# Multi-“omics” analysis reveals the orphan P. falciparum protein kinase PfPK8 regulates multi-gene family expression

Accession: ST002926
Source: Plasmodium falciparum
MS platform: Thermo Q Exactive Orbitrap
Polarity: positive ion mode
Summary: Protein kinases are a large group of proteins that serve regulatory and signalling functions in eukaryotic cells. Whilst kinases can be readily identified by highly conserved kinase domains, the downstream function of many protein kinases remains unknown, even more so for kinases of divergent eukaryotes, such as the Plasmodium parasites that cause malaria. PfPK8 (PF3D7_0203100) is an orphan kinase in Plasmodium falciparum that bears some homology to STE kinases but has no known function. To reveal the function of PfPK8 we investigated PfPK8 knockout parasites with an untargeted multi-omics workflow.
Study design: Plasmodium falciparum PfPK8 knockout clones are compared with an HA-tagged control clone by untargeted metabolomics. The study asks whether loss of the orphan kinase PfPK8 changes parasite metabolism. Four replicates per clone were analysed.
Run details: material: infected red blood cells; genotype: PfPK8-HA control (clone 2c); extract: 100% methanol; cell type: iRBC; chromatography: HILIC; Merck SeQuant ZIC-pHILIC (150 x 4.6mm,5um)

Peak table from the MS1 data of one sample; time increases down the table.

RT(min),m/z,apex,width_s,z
17.12,636.142,2.1e5,14,1
17.14,711.126,1.3e6,13,1
17.14,340.304,4.4e5,15,2
17.14,831.077,1.9e5,14,1
17.14,651.113,1.8e5,12,-
17.14,453.411,1.6e5,19,-
17.14,150.027,1.2e5,17,-
17.16,223.096,3.8e5,399,-
17.16,151.096,3.0e5,185,-
17.16,130.967,2.4e5,9,-
17.16,105.029,1.4e5,8,-
17.16,294.207,1.3e5,96,-
17.16,143.070,1.2e5,50,-
17.16,129.055,1.2e5,11,-
17.17,635.140,8.3e5,13,-
17.17,733.107,4.2e5,12,1
17.17,133.086,1.8e5,46,-
17.17,356.755,1.3e5,21,-
17.21,168.990,1.8e5,10,-
17.22,120.966,1.7e5,9,-
17.22,116.011,1.2e5,10,-
17.29,217.068,1.7e5,14,-
17.33,887.334,1.3e5,13,-
17.34,100.112,2.8e5,55,-
17.34,287.146,1.4e5,13,-
17.43,337.172,1.2e5,15,-
17.45,340.225,3.2e5,21,-
17.47,183.086,3.9e5,168,-
17.47,202.997,1.2e5,21,-
17.48,212.112,8.2e5,158,-
17.48,133.028,4.3e5,13,-
17.48,252.977,2.1e5,13,-
17.48,116.011,1.4e5,9,-
17.48,200.113,1.2e5,32,-
17.50,142.938,2.0e5,28,-
17.51,310.009,4.7e5,9,-
17.51,453.412,1.4e5,12,-
17.53,248.022,3.0e5,10,-
17.53,137.983,2.7e5,14,-
17.66,347.229,5.5e5,13,-
17.66,193.034,2.1e5,12,-
17.66,147.065,1.2e5,17,-
17.68,215.016,1.0e6,13,1
17.70,356.076,1.1e6,11,1
17.71,340.304,4.0e5,22,-
17.71,378.058,2.5e5,11,1
17.71,279.686,2.4e5,19,2
17.71,340.204,2.3e5,11,2
17.73,230.990,3.0e5,13,-
17.75,235.173,1.9e5,65,-
17.83,606.084,7.0e5,13,1
17.83,340.216,5.0e5,7,2
17.83,453.276,1.8e5,12,-
17.84,205.118,6.3e5,11,1
17.84,319.161,3.1e5,12,1
17.84,628.065,2.2e5,11,1
17.84,476.209,1.7e5,11,-
17.86,444.031,1.5e5,13,-
17.90,306.093,3.3e5,12,1
17.91,464.081,1.2e6,14,1
17.91,486.062,1.4e5,14,-
17.93,328.075,1.2e5,12,-
17.95,340.315,2.4e5,10,-
18.01,1054.343,1.4e5,15,-
18.07,242.642,1.3e6,16,2
18.07,262.140,3.5e5,13,-
18.08,446.084,2.4e5,11,1
18.10,424.102,1.3e6,12,1
18.13,279.158,5.5e5,104,1
18.13,340.205,3.0e5,14,2
18.13,340.804,1.6e5,23,-
18.15,466.113,2.7e5,11,1
18.15,163.075,1.4e5,9,-
18.18,304.161,1.1e6,12,1
18.23,276.155,5.1e5,13,1
18.23,337.172,2.9e5,23,-
18.23,235.173,1.9e5,5,-
18.25,340.303,3.8e5,6,-
18.27,453.409,1.4e5,22,-
18.30,392.130,1.9e5,12,1
18.32,340.315,2.0e5,7,2
18.34,306.075,1.6e5,11,-
18.34,88.076,1.2e5,45,-
18.39,340.216,4.7e5,12,2
18.39,340.020,3.1e5,12,-
18.39,344.975,1.4e5,12,-
18.39,378.114,1.2e5,16,-
18.40,506.173,1.8e5,11,-
18.44,340.203,1.9e5,7,-
18.45,302.565,1.8e5,6,3
18.45,340.191,1.3e5,13,-
18.50,340.225,2.9e5,10,-
18.61,453.276,1.4e5,11,-
18.63,340.216,3.9e5,7,2
18.73,120.966,1.3e5,5,-
18.74,453.411,1.6e5,13,-
18.76,340.225,2.9e5,12,-
18.78,188.116,8.3e5,11,2
18.80,375.223,3.8e5,13,1
18.81,340.304,4.3e5,12,2
18.81,340.203,2.5e5,11,-
18.81,322.202,1.8e5,23,-
18.88,100.112,6.0e5,73,-
18.88,321.700,5.9e5,25,1
18.88,340.215,5.2e5,7,2
18.88,340.294,2.5e5,8,-
18.88,453.275,1.8e5,8,-
18.88,302.565,1.4e5,28,-
18.88,340.327,1.3e5,12,2
18.88,234.077,1.2e5,107,-
18.90,642.392,1.7e5,26,-
18.93,348.757,1.2e5,42,-
19.00,340.302,2.8e5,6,-
19.05,340.315,2.0e5,8,2
19.07,340.216,4.2e5,5,-
19.19,340.204,2.4e5,10,2
19.25,340.303,4.4e5,4,2
19.25,453.411,1.5e5,5,-
19.31,340.216,3.9e5,7,2
19.32,100.076,7.9e5,259,-
19.34,100.112,5.4e5,28,-
19.34,205.068,2.7e5,222,-
19.44,104.114,2.1e5,5,-
19.46,104.098,2.0e5,4,-
19.50,104.100,4.1e5,7,-
19.56,104.114,4.2e5,7,-
19.56,322.077,2.1e5,13,-
19.56,142.948,1.6e5,195,-
19.61,206.152,6.9e5,23,2
19.62,104.114,9.5e5,4,-
19.62,104.098,4.4e5,10,-
19.62,340.302,4.3e5,6,2
19.62,340.203,2.0e5,8,-
19.62,453.411,1.7e5,9,-
19.67,100.076,7.2e5,14,-
19.67,340.316,1.8e5,6,-
19.71,104.095,1.8e5,11,-
19.72,105.104,1.5e5,14,-
19.74,104.115,8.3e5,4,1
19.74,104.101,5.7e5,7,-
19.74,340.225,3.3e5,12,2
19.74,453.291,1.2e5,5,-
19.84,340.216,3.5e5,11,2
19.84,339.753,1.3e5,8,3
19.86,453.276,1.3e5,12,-
19.88,104.114,3.2e5,8,-
19.98,120.966,1.4e5,5,-
19.99,340.303,3.9e5,8,2
19.99,340.204,2.6e5,6,-
19.99,144.048,2.2e5,31,-
19.99,265.142,1.2e5,11,-
20.06,122.071,6.7e5,32,1
20.06,213.178,1.2e5,10,-
20.11,340.216,5.2e5,10,2
20.11,340.315,2.5e5,7,-
20.11,453.276,1.8e5,9,-
20.11,265.082,1.4e5,11,-
20.16,334.259,1.3e5,12,-
20.20,340.302,2.9e5,11,2
20.25,244.154,2.4e5,401,-
20.25,340.206,2.4e5,8,-
20.43,340.294,2.7e5,16,2
20.45,349.767,1.2e5,61,-
20.50,134.117,2.2e5,19,-
20.56,340.716,1.7e5,21,-
20.63,217.068,3.6e5,235,1
20.63,351.250,1.4e5,40,3
20.67,340.224,3.1e5,9,-
20.72,299.711,2.7e5,143,-
20.75,340.303,3.8e5,10,2
20.75,453.411,1.2e5,17,-
20.77,300.202,2.5e5,99,-
20.77,186.136,1.2e5,38,-
20.80,340.205,2.6e5,8,-
20.80,302.565,1.2e5,25,-
20.92,340.216,4.0e5,5,2
20.92,453.276,1.2e5,5,-
21.03,340.224,2.8e5,6,-
21.05,369.249,9.3e5,15,1
21.05,185.129,5.7e5,13,2
21.05,340.314,1.9e5,13,-
21.06,307.213,1.3e5,8,-
21.08,331.148,3.2e5,32,1
21.08,105.029,1.2e5,6,-
21.08,147.065,1.2e5,8,-
21.08,203.007,1.2e5,114,-
21.20,175.144,9.1e5,13,1
21.29,257.933,1.6e5,13,-
21.46,298.187,1.9e5,18,1
21.48,340.224,2.3e5,26,-
21.48,130.086,1.3e5,18,-
21.83,123.040,4.0e5,245,-
21.92,340.216,2.8e5,10,-
21.92,146.165,1.8e5,146,1
21.92,340.294,1.7e5,11,-
21.97,115.087,3.6e5,13,-
22.01,116.071,1.4e6,14,1
22.01,155.079,2.7e5,12,1
22.08,252.163,4.9e5,11,2
22.13,161.128,3.2e5,11,1
22.17,340.216,1.6e5,9,-
22.32,189.135,2.1e5,15,-
22.34,97.991,1.5e5,143,-
22.47,255.097,2.4e5,22,1
22.47,340.216,1.4e5,15,-
22.59,147.123,4.2e5,11,-
22.59,147.103,3.7e5,8,-
22.61,191.077,2.8e5,24,-
22.63,147.096,2.0e5,6,-
22.63,170.098,1.4e5,21,-
22.67,191.102,3.7e5,13,1
22.67,461.293,2.2e5,12,1
22.67,477.271,2.0e5,10,1
22.67,331.165,1.9e5,15,1
22.67,483.275,1.3e5,13,-
22.67,629.378,1.2e5,11,1
22.69,315.187,4.1e5,14,1
22.69,129.102,3.2e5,14,1
22.69,148.110,2.9e5,13,-
22.69,413.166,1.6e5,16,-
22.71,315.201,4.4e5,13,1
22.71,391.185,2.4e5,15,1
22.71,559.267,1.2e5,13,1
22.73,147.100,7.7e5,13,-
22.73,147.128,5.2e5,7,1
22.73,147.093,1.7e5,7,1
22.73,337.169,1.5e5,19,1
22.73,130.076,1.3e5,11,-
22.74,185.069,4.6e5,18,1
22.76,210.109,3.3e5,22,-
22.76,226.086,1.4e5,21,-
22.78,147.125,4.8e5,4,-
22.78,147.103,2.8e5,7,-
22.81,209.075,1.7e5,14,1
22.81,267.061,1.2e5,27,-
22.83,147.125,2.3e5,3,-
22.84,147.097,1.5e5,9,-
23.08,217.068,1.9e5,35,-
23.28,141.051,1.2e5,45,1
23.53,175.103,5.0e5,5,-
23.58,175.134,8.0e5,14,-
23.62,175.106,6.2e5,7,-
23.62,175.056,1.3e5,11,-
23.65,175.098,4.4e5,9,-
23.65,175.182,1.2e5,16,-
23.67,176.116,5.8e5,20,-
23.67,238.115,2.7e5,22,1
23.67,158.092,1.2e5,17,-
23.68,349.230,1.2e6,12,1
23.68,197.101,7.3e5,21,1
23.68,371.215,3.4e5,12,1
23.68,219.109,2.5e5,18,-
23.68,219.083,1.7e5,24,-
23.68,213.075,1.7e5,18,-
23.75,175.140,2.7e5,7,-
23.77,175.094,1.6e5,9,-
23.82,175.135,5.4e5,7,1
23.84,175.099,3.6e5,11,-
23.95,175.106,1.6e5,4,-
25.04,141.051,1.5e5,115,-
25.81,186.944,1.6e5,10,1
25.85,292.908,1.3e5,10,-
25.89,217.068,2.2e5,120,1
25.92,205.068,2.2e5,31,-
26.05,168.958,1.4e5,5,-
26.10,349.901,1.3e5,6,-
26.12,168.962,4.2e5,4,-
26.12,234.943,3.3e5,7,-
26.15,802.813,1.7e5,12,-
26.15,697.321,1.3e5,10,-
26.17,236.922,3.3e5,17,-
26.17,812.804,1.3e5,13,-
26.17,728.822,1.3e5,12,-
26.17,907.777,1.3e5,15,-
26.18,530.828,9.3e5,16,1
26.18,234.077,3.2e5,28,-
26.18,695.851,2.9e5,13,-
26.18,1063.749,2.7e5,13,-
26.18,519.836,2.7e5,9,-
26.18,591.358,2.7e5,15,2
26.18,602.849,1.4e5,7,-
26.18,896.786,1.3e5,16,-
26.18,959.753,1.2e5,9,-
26.18,509.850,1.2e5,5,-
26.18,1085.730,1.2e5,9,-
26.18,420.867,1.2e5,10,-
26.20,676.811,1.0e6,15,1
26.20,658.774,8.9e5,16,-
26.20,769.812,7.8e5,14,1
26.20,926.785,6.0e5,15,-
26.20,789.821,5.6e5,13,-
26.20,636.792,5.6e5,13,-
26.20,873.803,5.4e5,12,-
26.20,612.834,5.4e5,15,-
26.20,528.855,5.0e5,14,-
26.20,130.958,4.5e5,18,-
26.20,633.850,4.5e5,15,-
26.20,499.827,4.0e5,13,-
26.20,675.340,3.4e5,13,2
26.20,435.855,3.3e5,12,-
26.20,759.322,3.2e5,13,2
26.20,497.855,3.2e5,16,-
26.20,896.285,2.7e5,13,-
26.20,1105.739,2.5e5,12,-
26.20,1158.720,2.3e5,13,-
26.20,790.322,2.0e5,11,-
26.20,541.819,2.0e5,6,-
26.20,854.297,2.0e5,7,-
26.20,382.904,1.9e5,16,-
26.20,748.330,1.9e5,14,-
26.20,88.979,1.7e5,14,-
26.20,832.312,1.6e5,12,2
26.20,561.829,1.6e5,7,-
26.20,404.887,1.5e5,10,-
26.20,874.304,1.4e5,10,-
26.20,938.278,1.4e5,6,-
26.20,98.310,1.3e5,8,-
26.22,906.776,7.7e5,14,-
26.22,1030.777,6.6e5,14,1
26.22,581.837,4.8e5,13,-
26.22,398.885,3.9e5,17,-
26.22,1010.767,3.3e5,13,-
26.22,455.865,3.2e5,14,-
26.22,801.313,3.1e5,14,2
26.22,957.785,2.8e5,12,-
26.22,707.811,2.8e5,11,-
26.22,706.339,2.6e5,14,2
26.22,1032.754,2.5e5,11,-
26.22,314.902,2.4e5,15,-
26.22,1094.747,2.3e5,12,1
26.22,549.367,2.3e5,12,-
26.22,538.375,1.9e5,8,-
26.22,812.304,1.8e5,8,-
26.22,1189.720,1.3e5,6,-
26.22,1231.712,1.3e5,10,-
26.22,275.940,1.3e5,11,-
26.22,1011.267,1.2e5,9,-
26.23,738.811,1.3e6,16,1
26.23,358.893,1.2e6,17,-
26.23,643.838,1.1e6,14,1
26.23,685.829,1.1e6,14,-
26.23,705.838,1.1e6,13,1
26.23,592.830,1.0e6,14,1
26.23,559.856,8.0e5,14,1
26.23,1052.759,7.6e5,13,1
26.23,811.802,6.0e5,15,-
26.23,698.797,5.4e5,14,-
26.23,760.792,4.9e5,12,-
26.23,444.874,4.8e5,14,-
26.23,990.758,4.8e5,13,-
26.23,539.846,4.3e5,14,-
26.23,106.971,4.0e5,20,-
26.23,623.828,3.7e5,14,-
26.23,1114.758,3.6e5,14,-
26.23,1220.721,3.3e5,12,1
26.23,915.795,3.2e5,12,-
26.23,717.331,3.2e5,13,2
26.23,422.892,3.2e5,19,-
26.23,664.348,2.6e5,7,2
26.23,633.349,2.6e5,13,-
26.23,749.802,2.5e5,7,-
26.23,622.357,2.3e5,14,2
26.23,843.304,2.3e5,13,2
26.23,1147.729,2.3e5,8,-
26.23,644.340,2.2e5,10,2
26.23,885.294,2.1e5,13,2
26.23,999.775,2.1e5,11,-
26.23,728.321,2.1e5,13,-
26.23,833.783,2.0e5,15,-
26.23,602.349,2.0e5,10,-
26.23,927.286,1.9e5,7,2
26.23,447.348,1.8e5,10,-
26.23,634.818,1.7e5,11,-
26.23,875.776,1.6e5,11,-
26.23,1200.712,1.5e5,13,-
26.23,916.294,1.4e5,11,-
26.23,1178.728,1.3e5,13,-
26.23,950.736,1.2e5,10,-
26.25,968.777,1.3e6,14,1
26.25,758.820,1.3e6,14,1
26.25,579.865,1.3e6,16,1
26.25,590.856,1.3e6,14,-
26.25,413.859,1.2e6,9,-
26.25,842.803,1.1e6,12,-
26.25,506.874,1.1e6,15,-
26.25,601.847,1.0e6,13,-
26.25,537.874,1.0e6,16,1
26.25,862.812,1.0e6,14,1
26.25,822.794,1.0e6,14,1
26.25,727.820,9.4e5,15,-
26.25,128.966,9.4e5,14,-
26.25,747.829,9.2e5,11,1
26.25,946.794,8.5e5,14,1
26.25,466.844,8.4e5,12,-
26.25,235.921,6.1e5,18,-
26.25,1136.741,6.0e5,13,1
26.25,168.931,5.6e5,7,-
26.25,831.813,5.3e5,13,-
26.25,495.883,4.9e5,20,-
26.25,234.893,4.9e5,7,-
